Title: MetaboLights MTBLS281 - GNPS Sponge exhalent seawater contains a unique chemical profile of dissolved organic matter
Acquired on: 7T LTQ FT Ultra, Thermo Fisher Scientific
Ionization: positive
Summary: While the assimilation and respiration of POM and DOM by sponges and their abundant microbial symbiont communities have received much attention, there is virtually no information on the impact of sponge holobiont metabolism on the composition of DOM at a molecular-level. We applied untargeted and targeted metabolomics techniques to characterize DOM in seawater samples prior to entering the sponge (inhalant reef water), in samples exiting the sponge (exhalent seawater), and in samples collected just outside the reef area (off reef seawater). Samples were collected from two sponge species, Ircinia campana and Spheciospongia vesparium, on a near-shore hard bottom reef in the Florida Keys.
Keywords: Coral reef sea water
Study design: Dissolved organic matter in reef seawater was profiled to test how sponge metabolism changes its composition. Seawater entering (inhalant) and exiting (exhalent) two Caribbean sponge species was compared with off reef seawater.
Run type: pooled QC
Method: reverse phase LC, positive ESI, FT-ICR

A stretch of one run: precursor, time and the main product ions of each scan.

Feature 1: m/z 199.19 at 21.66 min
<pre>
    (199.189 100%)
    (180.994 36%)
    (171.101 20%)
    (157.003 17%)
    (153.083 10%)
    (96.960 9%)
    (121.108 8%)
    (106.984 8%)
    (184.178 8%)
    (143.178 7%)
    (97.862 7%)
    (114.954 6%)
    (163.202 6%)
    (139.135 5%)
    (111.060 5%)
    (83.967 5%)
    (181.949 5%)
    (92.980 5%)
    (94.919 4%)
    (80.940 4%)
    (167.103 4%)
    (140.075 3%)
    (112.055 3%)
    (122.162 3%)
    (93.921 3%)
    (71.977 3%)
    (134.899 3%)
    (158.002 2%)
</pre>

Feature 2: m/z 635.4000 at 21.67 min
<pre>
    (617.208 100%)
    (463.330 56%)
    (575.356 27%)
    (599.396 22%)
    (547.380 20%)
    (591.416 19%)
    (618.335 18%)
    (317.326 16%)
    (348.245 16%)
    (626.126 15%)
    (577.379 14%)
    (421.221 13%)
    (580.960 12%)
    (363.393 12%)
    (553.055 11%)
    (607.178 11%)
    (579.342 11%)
    (553.649 11%)
    (589.197 10%)
    (291.196 9%)
    (539.019 9%)
    (617.789 9%)
    (507.258 7%)
    (497.592 7%)
    (327.150 7%)
    (592.347 6%)
    (373.907 6%)
    (333.286 6%)
</pre>

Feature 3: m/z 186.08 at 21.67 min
<pre>
    (168.034 100%)
    (144.043 29%)
    (126.107 27%)
    (126.967 8%)
    (137.986 8%)
    (158.136 7%)
    (98.007 4%)
    (130.159 4%)
    (59.984 4%)
    (156.127 4%)
    (140.129 4%)
    (124.087 4%)
    (141.924 3%)
    (153.999 3%)
    (168.863 2%)
</pre>

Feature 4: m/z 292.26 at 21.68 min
<pre>
    (219.120 100%)
    (274.158 72%)
    (275.074 23%)
    (246.108 11%)
    (250.126 8%)
    (248.180 7%)
    (264.091 6%)
    (249.193 6%)
    (247.153 6%)
    (232.981 5%)
    (265.245 5%)
    (190.935 4%)
    (214.116 4%)
    (256.003 4%)
    (228.063 4%)
    (193.053 3%)
    (232.134 3%)
    (220.027 3%)
    (166.079 3%)
    (162.042 3%)
    (257.154 3%)
    (263.005 2%)
    (234.247 2%)
    (260.326 2%)
    (218.134 2%)
    (277.184 2%)
</pre>

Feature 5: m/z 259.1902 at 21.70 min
<pre>
    (241.976 100%)
    (146.887 34%)
    (147.968 29%)
    (129.973 21%)
    (128.870 19%)
    (218.108 16%)
    (243.124 15%)
    (241.179 15%)
    (200.152 12%)
    (232.060 12%)
    (214.196 8%)
    (156.181 8%)
    (204.034 7%)
    (215.030 7%)
    (216.189 6%)
    (217.221 6%)
    (189.236 6%)
    (205.183 5%)
    (244.061 5%)
    (202.186 4%)
    (245.134 4%)
    (175.020 4%)
    (251.126 4%)
    (218.866 4%)
    (173.078 3%)
    (190.119 3%)
    (224.232 3%)
    (160.020 3%)
</pre>

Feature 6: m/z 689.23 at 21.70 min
<pre>
    (642.724 100%)
    (644.231 72%)
    (671.107 55%)
    (670.338 47%)
    (643.439 26%)
    (652.970 22%)
    (525.283 21%)
    (624.807 21%)
    (607.214 20%)
    (498.547 19%)
    (652.069 19%)
    (632.904 19%)
    (402.146 18%)
    (378.908 17%)
    (377.917 15%)
    (625.404 15%)
    (645.454 14%)
    (315.250 14%)
    (614.924 13%)
    (660.516 13%)
    (526.572 12%)
    (251.229 11%)
    (535.433 10%)
    (423.008 10%)
    (672.187 10%)
    (611.257 10%)
    (398.087 9%)
    (585.574 8%)
</pre>

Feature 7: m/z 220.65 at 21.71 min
<pre>
    (202.129 100%)
    (203.143 88%)
    (178.095 26%)
    (192.129 22%)
    (179.112 22%)
    (177.074 21%)
    (175.034 21%)
    (204.203 20%)
    (193.126 15%)
    (161.092 13%)
    (176.137 13%)
    (164.172 12%)
    (150.169 11%)
    (174.097 10%)
    (173.075 9%)
    (162.051 9%)
    (206.073 9%)
    (149.140 8%)
    (163.067 8%)
    (137.021 7%)
    (184.083 7%)
    (133.121 7%)
    (188.913 6%)
    (134.037 5%)
    (191.149 4%)
    (158.956 4%)
    (148.096 4%)
    (218.233 3%)
</pre>

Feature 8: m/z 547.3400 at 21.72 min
<pre>
    (375.308 100%)
    (529.131 100%)
    (503.238 15%)
    (511.109 14%)
    (487.273 13%)
    (512.208 12%)
    (515.006 12%)
    (530.247 11%)
    (505.376 11%)
    (445.277 11%)
    (485.170 9%)
    (420.191 9%)
    (465.298 8%)
    (517.356 8%)
    (399.296 8%)
    (330.954 7%)
    (475.378 7%)
    (432.064 7%)
    (509.357 7%)
    (281.017 7%)
    (501.037 7%)
    (467.074 6%)
    (528.469 5%)
    (282.038 5%)
    (484.164 5%)
    (427.160 5%)
    (242.903 5%)
    (519.141 5%)
</pre>

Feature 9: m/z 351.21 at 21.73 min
<pre>
    (333.114 100%)
    (295.284 19%)
    (315.110 12%)
    (277.142 4%)
    (297.222 4%)
    (332.112 4%)
    (305.185 3%)
    (269.284 2%)
    (334.076 2%)
    (287.209 2%)
</pre>

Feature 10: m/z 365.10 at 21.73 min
<pre>
    (347.085 100%)
    (346.183 55%)
    (329.210 19%)
    (319.110 17%)
    (220.106 15%)
    (200.815 15%)
    (237.138 13%)
    (337.126 12%)
    (119.089 11%)
    (301.105 11%)
    (309.048 10%)
    (320.179 9%)
    (277.222 9%)
    (304.967 8%)
    (249.193 7%)
    (348.422 7%)
    (333.199 7%)
    (306.893 7%)
    (248.277 6%)
    (318.103 6%)
    (306.131 5%)
    (286.021 5%)
    (278.026 5%)
    (327.952 5%)
    (283.123 5%)
    (227.139 5%)
    (232.976 5%)
    (273.169 5%)
</pre>

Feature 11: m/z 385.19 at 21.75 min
<pre>
    (367.061 100%)
    (348.922 54%)
    (277.243 22%)
    (313.127 16%)
    (339.039 11%)
    (331.016 11%)
    (341.257 9%)
    (366.426 8%)
    (328.950 6%)
    (340.009 4%)
    (310.379 4%)
    (342.254 3%)
    (198.184 3%)
    (321.134 3%)
    (285.187 3%)
    (326.014 3%)
    (368.038 2%)
    (325.159 2%)
    (353.149 2%)
    (271.150 2%)
    (165.064 2%)
    (333.081 2%)
    (299.984 2%)
    (347.708 2%)
</pre>

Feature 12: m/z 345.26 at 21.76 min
<pre>
    (217.138 100%)
    (327.055 70%)
    (309.219 56%)
    (218.073 17%)
    (299.112 5%)
    (328.204 3%)
    (295.243 3%)
    (197.023 3%)
    (301.055 3%)
    (189.169 3%)
    (291.074 2%)
    (326.342 2%)
    (245.264 2%)
    (175.135 2%)
</pre>

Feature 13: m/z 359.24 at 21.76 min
<pre>
    (341.202 100%)
    (340.283 27%)
    (313.276 16%)
    (323.181 15%)
    (342.341 9%)
    (315.071 8%)
    (299.191 8%)
    (331.247 7%)
    (230.993 6%)
    (295.186 6%)
    (297.168 5%)
    (260.178 5%)
    (271.086 4%)
    (276.039 4%)
    (276.995 4%)
    (330.312 3%)
    (298.073 3%)
    (174.975 3%)
    (317.121 3%)
    (164.190 3%)
    (219.105 2%)
    (233.147 2%)
    (269.195 2%)
    (167.083 2%)
    (255.222 2%)
    (185.058 2%)
    (285.295 2%)
    (135.057 2%)
</pre>

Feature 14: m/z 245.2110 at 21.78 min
<pre>
    (227.044 100%)
    (199.086 12%)
    (228.154 10%)
    (217.105 8%)
    (203.118 6%)
    (200.994 5%)
    (187.139 4%)
    (188.989 4%)
    (173.082 3%)
    (186.174 3%)
    (181.143 2%)
    (212.967 2%)
    (203.943 2%)
</pre>

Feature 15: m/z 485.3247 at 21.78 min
<pre>
    (467.230 100%)
    (449.192 37%)
    (468.174 14%)
    (439.301 11%)
    (466.543 10%)
    (338.921 9%)
    (441.090 8%)
    (427.295 8%)
    (431.070 8%)
    (421.127 7%)
    (387.074 7%)
    (441.662 5%)
    (307.145 5%)
    (357.254 5%)
    (433.502 5%)
    (440.244 4%)
    (301.224 4%)
    (411.781 4%)
    (340.195 4%)
    (228.196 4%)
    (399.471 3%)
    (437.506 3%)
    (283.224 3%)
    (187.192 3%)
    (245.190 3%)
    (453.047 3%)
    (457.161 3%)
    (424.787 3%)
</pre>

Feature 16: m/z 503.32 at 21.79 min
<pre>
    (485.094 100%)
    (331.172 55%)
    (459.204 24%)
    (467.210 17%)
    (486.010 16%)
    (467.971 9%)
    (486.884 8%)
    (440.258 7%)
    (372.342 7%)
    (270.312 7%)
    (249.072 6%)
    (337.068 6%)
    (375.429 6%)
    (458.506 5%)
    (441.423 5%)
    (462.458 5%)
    (401.159 5%)
    (319.281 5%)
    (332.138 5%)
    (345.348 5%)
    (286.978 5%)
    (457.057 4%)
    (475.304 4%)
    (177.078 4%)
    (430.447 4%)
    (400.177 4%)
    (449.208 4%)
    (375.992 4%)
</pre>

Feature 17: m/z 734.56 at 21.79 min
<pre>
    (716.634 100%)
    (671.034 48%)
    (711.867 42%)
    (683.312 38%)
    (666.949 32%)
    (606.252 31%)
    (673.113 31%)
    (691.067 29%)
    (633.755 28%)
    (586.965 25%)
    (657.248 25%)
    (518.390 24%)
    (465.224 24%)
    (579.132 21%)
    (646.114 19%)
    (361.400 18%)
    (337.375 18%)
    (619.490 17%)
    (552.757 16%)
    (652.178 16%)
    (477.285 15%)
    (445.287 13%)
    (371.377 12%)
    (413.295 12%)
    (643.129 11%)
    (625.083 11%)
    (628.120 9%)
    (589.216 8%)
</pre>

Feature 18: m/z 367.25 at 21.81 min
<pre>
    (349.168 100%)
    (350.028 19%)
    (348.369 18%)
    (331.074 9%)
    (297.057 8%)
    (339.175 8%)
    (321.103 8%)
    (322.008 8%)
    (324.231 7%)
    (306.970 6%)
    (293.147 5%)
    (320.281 4%)
    (222.989 4%)
    (325.138 4%)
    (335.121 4%)
    (352.979 3%)
    (262.903 3%)
    (203.168 3%)
    (351.294 3%)
    (309.239 3%)
    (239.124 3%)
    (266.159 3%)
    (159.179 2%)
    (185.150 2%)
    (317.156 2%)
    (175.078 2%)
    (313.085 2%)
    (277.010 2%)
</pre>

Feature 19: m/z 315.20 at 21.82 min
<pre>
    (297.151 100%)
    (279.191 25%)
    (269.125 24%)
    (241.096 15%)
    (258.989 12%)
    (255.200 11%)
    (287.165 10%)
    (273.100 8%)
    (271.279 7%)
    (272.188 7%)
    (298.257 7%)
    (257.231 6%)
    (188.958 6%)
    (229.223 5%)
    (187.177 5%)
    (283.063 5%)
    (227.237 5%)
    (245.212 4%)
    (270.221 4%)
    (237.184 4%)
    (173.048 4%)
    (212.996 4%)
    (153.115 4%)
    (161.093 3%)
    (203.258 3%)
    (145.170 3%)
    (251.027 3%)
    (233.031 3%)
</pre>

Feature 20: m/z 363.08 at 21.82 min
<pre>
    (345.139 100%)
    (344.299 37%)
    (327.167 20%)
    (317.247 12%)
    (303.023 10%)
    (346.258 9%)
    (318.085 8%)
    (230.249 6%)
    (334.132 6%)
    (236.143 6%)
    (299.322 6%)
    (316.113 6%)
    (319.287 6%)
    (322.356 6%)
    (331.159 6%)
    (284.813 5%)
    (335.287 5%)
    (217.122 5%)
    (202.136 5%)
    (218.144 5%)
    (301.135 5%)
    (320.944 5%)
    (179.081 4%)
    (205.058 4%)
    (347.918 4%)
    (304.184 4%)
    (320.246 4%)
    (237.132 3%)
</pre>

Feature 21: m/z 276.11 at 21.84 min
<pre>
    (258.085 100%)
    (259.151 21%)
    (248.254 18%)
    (234.090 18%)
    (230.223 17%)
    (232.192 15%)
    (261.085 8%)
    (216.094 6%)
    (257.120 6%)
    (160.084 6%)
    (268.117 6%)
    (178.189 5%)
    (231.046 5%)
    (138.050 5%)
    (162.008 5%)
    (206.215 5%)
    (233.044 5%)
    (185.942 4%)
    (247.108 4%)
    (243.971 4%)
    (213.145 4%)
    (220.067 4%)
    (201.238 3%)
    (198.047 3%)
    (214.134 3%)
    (222.139 3%)
    (176.205 3%)
    (124.014 3%)
</pre>

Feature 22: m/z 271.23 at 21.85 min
<pre>
    (253.161 100%)
    (235.195 55%)
    (243.222 22%)
    (254.160 20%)
    (229.163 16%)
    (225.182 11%)
    (227.120 10%)
    (211.181 8%)
    (197.136 8%)
    (241.141 6%)
    (199.229 5%)
    (189.086 5%)
    (173.167 5%)
    (239.121 5%)
    (177.078 5%)
    (215.216 4%)
    (191.073 4%)
    (201.125 4%)
    (147.188 4%)
    (244.229 3%)
    (183.117 3%)
    (232.996 3%)
    (224.133 3%)
    (225.871 3%)
    (242.199 3%)
    (187.154 3%)
    (150.152 3%)
    (217.015 3%)
</pre>

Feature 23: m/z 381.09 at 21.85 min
<pre>
    (363.105 100%)
    (362.248 18%)
    (335.018 16%)
    (345.046 15%)
    (337.104 8%)
    (217.055 7%)
    (336.320 7%)
    (353.133 7%)
    (317.023 6%)
    (252.945 5%)
    (235.131 5%)
    (221.154 4%)
    (310.078 4%)
    (309.063 4%)
    (331.030 3%)
    (344.198 3%)
    (321.237 3%)
    (352.128 3%)
    (364.098 3%)
    (305.117 3%)
    (299.304 2%)
    (301.160 2%)
    (225.983 2%)
    (351.375 2%)
    (230.889 2%)
</pre>

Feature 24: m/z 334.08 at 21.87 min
<pre>
    (316.152 100%)
    (315.120 53%)
    (288.162 23%)
    (287.079 15%)
    (298.168 12%)
    (305.150 11%)
    (289.192 11%)
    (306.135 11%)
    (272.143 9%)
    (261.243 9%)
    (147.100 8%)
    (180.157 7%)
    (316.936 7%)
    (290.162 6%)
    (274.048 6%)
    (273.205 6%)
    (275.118 5%)
    (277.201 5%)
    (231.203 5%)
    (188.118 5%)
    (292.126 5%)
    (291.276 5%)
    (297.076 5%)
    (265.007 5%)
    (234.217 4%)
    (301.942 4%)
    (189.076 4%)
    (163.850 4%)
</pre>

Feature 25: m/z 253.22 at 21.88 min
<pre>
    (235.131 100%)
    (196.991 31%)
    (203.145 11%)
    (236.055 11%)
    (217.174 10%)
    (207.048 8%)
    (193.106 6%)
    (225.154 5%)
    (147.014 5%)
    (165.127 5%)
    (124.904 4%)
    (121.049 4%)
    (169.168 4%)
    (163.198 4%)
    (154.943 3%)
    (151.092 3%)
    (182.941 3%)
    (211.008 3%)
    (133.107 3%)
    (212.131 3%)
    (156.936 3%)
    (179.112 2%)
    (213.111 2%)
</pre>

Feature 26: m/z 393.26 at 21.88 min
<pre>
    (375.167 100%)
    (347.065 23%)
    (305.283 22%)
    (357.177 20%)
    (335.272 11%)
    (333.156 7%)
    (279.097 7%)
    (351.096 6%)
    (314.047 6%)
    (203.185 6%)
    (376.137 6%)
    (315.208 5%)
    (348.190 5%)
    (295.281 5%)
    (303.119 5%)
    (150.927 5%)
    (345.361 5%)
    (365.215 4%)
    (235.184 4%)
    (334.127 4%)
    (339.163 4%)
    (287.191 4%)
    (332.249 3%)
    (313.110 3%)
    (361.150 3%)
    (192.901 3%)
    (189.027 3%)
    (363.349 3%)
</pre>

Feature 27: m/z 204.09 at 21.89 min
<pre>
    (185.981 100%)
    (125.951 61%)
    (168.019 42%)
    (137.967 13%)
    (157.991 5%)
    (176.223 5%)
    (162.179 4%)
    (144.050 3%)
    (148.170 3%)
    (187.221 2%)
</pre>

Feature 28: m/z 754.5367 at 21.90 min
<pre>
    (695.398 100%)
    (736.181 24%)
    (549.608 18%)
    (737.251 13%)
    (694.092 12%)
    (714.307 10%)
    (472.465 9%)
    (540.289 9%)
    (415.753 9%)
    (608.648 7%)
    (532.717 5%)
    (571.214 5%)
    (495.432 5%)
    (631.004 4%)
    (379.203 4%)
    (598.529 4%)
    (319.323 4%)
    (240.280 4%)
    (674.158 4%)
    (492.121 3%)
    (682.859 3%)
    (520.127 3%)
    (626.085 3%)
    (318.281 3%)
    (711.203 2%)
    (420.281 2%)
    (478.379 2%)
    (647.377 2%)
</pre>

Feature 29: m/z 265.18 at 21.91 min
<pre>
    (182.027 100%)
    (247.044 50%)
    (181.142 15%)
    (219.190 9%)
    (233.082 7%)
    (248.257 7%)
    (223.101 5%)
    (237.040 5%)
    (221.156 5%)
    (229.187 5%)
    (220.220 4%)
    (190.997 4%)
    (206.090 3%)
    (183.017 3%)
    (192.004 3%)
    (209.055 3%)
    (194.993 3%)
    (163.159 2%)
    (173.000 2%)
    (167.020 2%)
    (149.036 2%)
    (194.083 2%)
    (177.182 2%)
    (223.982 2%)
    (187.044 2%)
</pre>

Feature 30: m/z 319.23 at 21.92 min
<pre>
    (301.134 100%)
    (273.077 34%)
    (283.280 11%)
    (259.213 11%)
    (302.168 8%)
    (291.192 7%)
    (255.138 6%)
    (257.248 6%)
    (263.010 4%)
    (277.265 4%)
    (241.163 4%)
    (215.228 4%)
    (219.121 4%)
    (228.858 3%)
    (265.098 3%)
    (275.092 3%)
    (286.839 3%)
    (289.310 3%)
    (261.172 2%)
    (231.078 2%)
    (201.976 2%)
    (273.969 2%)
</pre>

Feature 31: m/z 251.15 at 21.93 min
<pre>
    (233.060 100%)
    (205.044 61%)
    (191.103 46%)
    (176.964 41%)
    (215.158 18%)
    (200.143 16%)
    (209.159 15%)
    (201.154 10%)
    (232.225 9%)
    (223.106 9%)
    (234.113 8%)
    (207.177 8%)
    (167.083 7%)
    (178.931 7%)
    (161.087 7%)
    (163.126 5%)
    (192.206 5%)
    (153.093 5%)
    (219.191 5%)
    (150.012 5%)
    (189.236 4%)
    (194.870 4%)
    (137.120 4%)
    (208.101 4%)
    (230.268 4%)
    (157.024 3%)
    (164.075 3%)
    (217.109 3%)
</pre>

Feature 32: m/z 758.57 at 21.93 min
<pre>
    (740.016 100%)
    (722.609 33%)
    (683.212 20%)
    (625.449 19%)
    (394.272 18%)
    (673.682 17%)
    (662.555 16%)
    (642.616 15%)
    (679.370 14%)
    (678.298 13%)
    (701.114 12%)
    (649.283 12%)
    (589.497 11%)
    (741.335 11%)
    (478.335 11%)
    (704.617 11%)
    (507.324 9%)
    (458.374 8%)
    (562.702 7%)
    (698.623 6%)
    (714.106 6%)
    (712.194 5%)
    (617.300 4%)
    (641.042 4%)
    (264.917 3%)
    (486.667 2%)
    (710.500 2%)
</pre>

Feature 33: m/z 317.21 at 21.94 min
<pre>
    (299.128 100%)
    (271.095 22%)
    (257.026 18%)
    (281.100 16%)
    (275.247 6%)
    (300.202 5%)
    (253.183 5%)
    (109.124 5%)
    (221.179 4%)
    (263.174 4%)
    (203.011 3%)
    (232.939 3%)
    (261.109 3%)
    (204.933 3%)
    (181.059 3%)
    (273.126 3%)
    (300.987 3%)
    (285.266 3%)
    (177.143 3%)
    (197.159 3%)
    (270.114 2%)
    (239.087 2%)
    (272.229 2%)
    (148.158 2%)
    (211.183 2%)
    (185.118 2%)
    (302.219 2%)
    (216.882 2%)
</pre>

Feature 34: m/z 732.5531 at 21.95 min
<pre>
    (714.214 100%)
    (696.339 69%)
    (715.077 67%)
    (425.999 33%)
    (478.351 30%)
    (616.847 27%)
    (690.886 26%)
    (476.261 21%)
    (496.350 21%)
    (603.881 21%)
    (701.146 18%)
    (652.497 18%)
    (670.174 18%)
    (599.314 17%)
    (689.479 17%)
    (452.219 16%)
    (557.612 12%)
    (704.453 12%)
    (688.166 11%)
    (649.531 11%)
    (422.202 11%)
    (462.285 11%)
    (606.277 11%)
    (678.042 10%)
    (253.251 9%)
    (620.534 8%)
    (438.364 7%)
    (587.215 7%)
</pre>

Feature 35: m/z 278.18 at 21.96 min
<pre>
    (222.017 100%)
    (260.113 83%)
    (221.003 26%)
    (219.223 23%)
    (250.185 18%)
    (231.975 14%)
    (236.080 13%)
    (260.978 11%)
    (242.217 10%)
    (234.178 9%)
    (217.090 9%)
    (174.110 9%)
    (198.100 6%)
    (218.015 6%)
    (236.959 5%)
    (200.901 5%)
    (263.183 5%)
    (193.986 5%)
    (192.999 5%)
    (204.153 5%)
    (220.030 4%)
    (180.203 4%)
    (163.144 4%)
    (151.033 3%)
    (245.976 3%)
    (166.154 3%)
    (190.096 3%)
    (200.150 3%)
</pre>

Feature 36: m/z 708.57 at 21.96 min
<pre>
    (690.221 100%)
    (673.370 45%)
    (403.183 34%)
    (672.370 30%)
    (663.287 28%)
    (577.134 25%)
    (459.079 23%)
    (671.867 21%)
    (525.598 21%)
    (690.770 16%)
    (453.236 16%)
    (512.281 15%)
    (677.329 15%)
    (560.649 15%)
    (530.094 14%)
    (557.339 14%)
    (581.032 13%)
    (580.087 12%)
    (230.281 11%)
    (570.489 10%)
    (545.198 9%)
    (524.115 9%)
    (634.612 9%)
    (594.915 9%)
    (691.333 8%)
    (648.451 8%)
    (664.115 7%)
    (568.447 4%)
</pre>

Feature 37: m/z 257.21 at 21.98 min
<pre>
    (239.025 100%)
    (240.116 22%)
    (221.032 18%)
    (229.136 15%)
    (214.999 11%)
    (213.104 10%)
    (198.057 9%)
    (183.004 9%)
    (211.058 9%)
    (242.098 7%)
    (203.198 7%)
    (224.910 7%)
    (199.013 6%)
    (197.058 6%)
    (212.017 6%)
    (187.063 5%)
    (175.220 5%)
    (216.038 5%)
    (230.121 4%)
    (200.146 4%)
    (200.959 4%)
    (156.126 3%)
    (145.072 3%)
    (122.848 3%)
    (172.029 3%)
    (219.034 3%)
    (202.143 3%)
    (146.130 3%)
</pre>

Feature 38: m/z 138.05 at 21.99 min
<pre>
    (96.009 100%)
    (96.886 51%)
    (110.037 44%)
    (120.096 12%)
    (81.902 11%)
    (120.975 9%)
    (55.895 6%)
    (68.992 5%)
    (98.048 4%)
</pre>

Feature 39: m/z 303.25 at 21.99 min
<pre>
    (285.140 100%)
    (286.063 16%)
    (267.038 14%)
    (275.299 5%)
    (245.098 5%)
    (243.158 4%)
    (257.215 3%)
    (261.178 3%)
    (229.141 3%)
    (205.043 3%)
    (246.958 3%)
    (238.975 3%)
    (271.252 3%)
    (276.216 3%)
    (145.021 3%)
    (185.044 2%)
    (233.166 2%)
    (203.209 2%)
    (216.004 2%)
</pre>

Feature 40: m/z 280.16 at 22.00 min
<pre>
    (167.929 100%)
    (166.913 93%)
    (262.117 39%)
    (149.941 35%)
    (148.998 30%)
    (263.067 9%)
    (220.125 6%)
    (236.019 4%)
    (248.164 4%)
    (234.075 3%)
    (235.077 3%)
    (244.245 3%)
    (112.969 3%)
    (252.185 3%)
    (202.782 3%)
    (237.107 2%)
    (222.170 2%)
    (221.168 2%)
</pre>

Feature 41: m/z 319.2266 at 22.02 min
<pre>
    (302.132 100%)
    (188.050 27%)
    (206.165 10%)
    (274.152 9%)
    (284.257 9%)
    (230.266 5%)
    (303.222 5%)
    (287.966 4%)
    (292.151 3%)
    (145.039 2%)
    (216.277 2%)
    (260.193 2%)
    (278.134 2%)
    (276.200 2%)
    (145.978 2%)
</pre>

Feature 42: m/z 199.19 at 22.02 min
<pre>
    (181.075 100%)
    (156.987 49%)
    (171.023 37%)
    (163.045 19%)
    (82.916 16%)
    (181.993 15%)
    (152.966 14%)
    (184.199 13%)
    (95.863 10%)
    (108.017 10%)
    (143.017 9%)
    (94.946 9%)
    (97.943 8%)
    (93.085 8%)
    (96.971 7%)
    (71.926 7%)
    (110.954 7%)
    (106.966 7%)
    (142.009 7%)
    (154.080 7%)
    (110.070 6%)
    (129.087 6%)
    (121.046 6%)
    (127.923 6%)
    (139.003 5%)
    (158.186 5%)
    (82.064 5%)
    (172.057 5%)
</pre>

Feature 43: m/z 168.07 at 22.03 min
<pre>
    (149.975 100%)
    (125.943 64%)
    (138.112 15%)
    (126.980 9%)
    (123.980 9%)
    (150.824 9%)
    (139.902 8%)
    (108.948 7%)
    (122.124 6%)
    (108.018 6%)
    (97.947 4%)
    (125.087 3%)
    (95.891 3%)
    (83.950 3%)
</pre>

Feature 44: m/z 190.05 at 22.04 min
<pre>
    (148.870 100%)
    (171.978 27%)
    (162.182 22%)
    (148.071 11%)
    (173.126 8%)
    (175.046 4%)
    (133.890 4%)
    (108.047 3%)
    (160.155 3%)
    (111.967 2%)
    (129.854 2%)
    (107.000 2%)
    (157.958 2%)
</pre>

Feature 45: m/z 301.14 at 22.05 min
<pre>
    (283.068 100%)
    (170.961 69%)
    (188.981 59%)
    (265.231 26%)
    (241.190 21%)
    (201.201 18%)
    (282.103 18%)
    (255.181 18%)
    (256.080 9%)
    (240.011 9%)
    (272.975 8%)
    (257.053 7%)
    (173.211 6%)
    (229.275 6%)
    (271.116 6%)
    (219.123 6%)
    (258.138 6%)
    (185.176 6%)
    (231.061 6%)
    (217.120 6%)
    (259.098 5%)
    (124.979 5%)
    (244.217 5%)
    (227.266 5%)
    (269.099 4%)
    (244.866 4%)
    (239.259 4%)
    (183.136 4%)
</pre>

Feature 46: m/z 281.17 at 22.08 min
<pre>
    (168.958 100%)
    (263.124 80%)
    (167.946 70%)
    (249.144 35%)
    (150.006 28%)
    (166.936 27%)
    (150.972 25%)
    (148.999 16%)
    (253.179 10%)
    (178.931 9%)
    (235.288 9%)
    (264.099 8%)
    (245.277 7%)
    (237.174 7%)
    (221.160 6%)
    (262.252 6%)
    (135.021 4%)
    (264.954 3%)
    (185.222 3%)
    (193.119 3%)
    (225.073 3%)
    (219.256 3%)
    (112.949 3%)
    (178.231 3%)
    (251.142 3%)
    (197.178 3%)
    (165.055 2%)
    (205.195 2%)
</pre>

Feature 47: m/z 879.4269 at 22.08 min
<pre>
    (339.164 100%)
    (408.145 94%)
    (798.797 76%)
    (579.440 70%)
    (849.922 69%)
    (601.247 55%)
    (860.899 49%)
    (562.831 44%)
    (639.332 37%)
    (877.830 35%)
    (861.673 30%)
    (835.116 29%)
    (437.117 23%)
    (824.693 21%)
    (593.026 16%)
    (757.531 14%)
    (800.615 13%)
    (807.083 8%)
    (817.583 5%)
</pre>

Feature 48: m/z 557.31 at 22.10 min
<pre>
    (539.216 100%)
    (429.174 16%)
    (520.951 12%)
    (495.064 10%)
    (514.358 9%)
    (424.522 8%)
    (527.329 8%)
    (511.157 8%)
    (485.423 8%)
    (280.936 7%)
    (495.570 7%)
    (431.753 6%)
    (525.301 6%)
    (368.894 6%)
    (513.339 5%)
    (502.084 5%)
    (395.918 5%)
    (379.219 5%)
    (399.063 5%)
    (440.244 5%)
    (538.356 4%)
    (499.137 4%)
    (541.347 4%)
    (278.247 4%)
    (385.089 4%)
    (179.081 4%)
    (242.178 4%)
    (540.105 4%)
</pre>

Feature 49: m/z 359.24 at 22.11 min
<pre>
    (359.245 100%)
    (341.116 60%)
    (342.138 14%)
    (313.144 11%)
    (314.302 10%)
    (323.193 6%)
    (315.003 6%)
    (227.059 6%)
    (317.206 6%)
    (296.162 5%)
    (316.379 4%)
    (299.154 3%)
    (352.751 3%)
    (285.312 3%)
    (193.123 3%)
    (288.275 3%)
    (332.030 2%)
    (190.014 2%)
    (281.106 2%)
    (283.102 2%)
    (329.357 2%)
    (298.335 2%)
    (327.200 2%)
    (253.167 2%)
    (321.271 2%)
    (244.252 2%)
    (176.135 1%)
    (151.072 1%)
</pre>

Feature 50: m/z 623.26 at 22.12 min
<pre>
    (475.200 100%)
    (323.186 40%)
    (605.259 21%)
    (363.115 16%)
    (604.652 10%)
    (605.831 6%)
    (523.380 6%)
    (561.312 5%)
    (476.120 5%)
    (577.419 4%)
    (536.488 4%)
    (562.297 3%)
    (526.332 3%)
    (587.116 3%)
    (518.372 2%)
    (573.439 2%)
    (578.438 2%)
    (458.165 2%)
    (580.161 2%)
</pre>

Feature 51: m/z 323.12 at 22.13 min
<pre>
    (305.178 100%)
    (175.019 73%)
    (279.103 30%)
    (304.215 13%)
    (277.036 10%)
    (210.931 9%)
    (235.057 8%)
    (278.213 7%)
    (263.002 6%)
    (305.976 5%)
    (259.125 5%)
    (207.962 4%)
    (293.249 4%)
    (260.967 3%)
    (291.158 3%)
    (195.053 3%)
    (280.072 3%)
    (282.133 3%)
    (267.181 3%)
    (148.898 2%)
    (265.047 2%)
    (287.299 2%)
    (191.075 2%)
    (281.141 2%)
    (234.051 2%)
    (189.211 2%)
</pre>
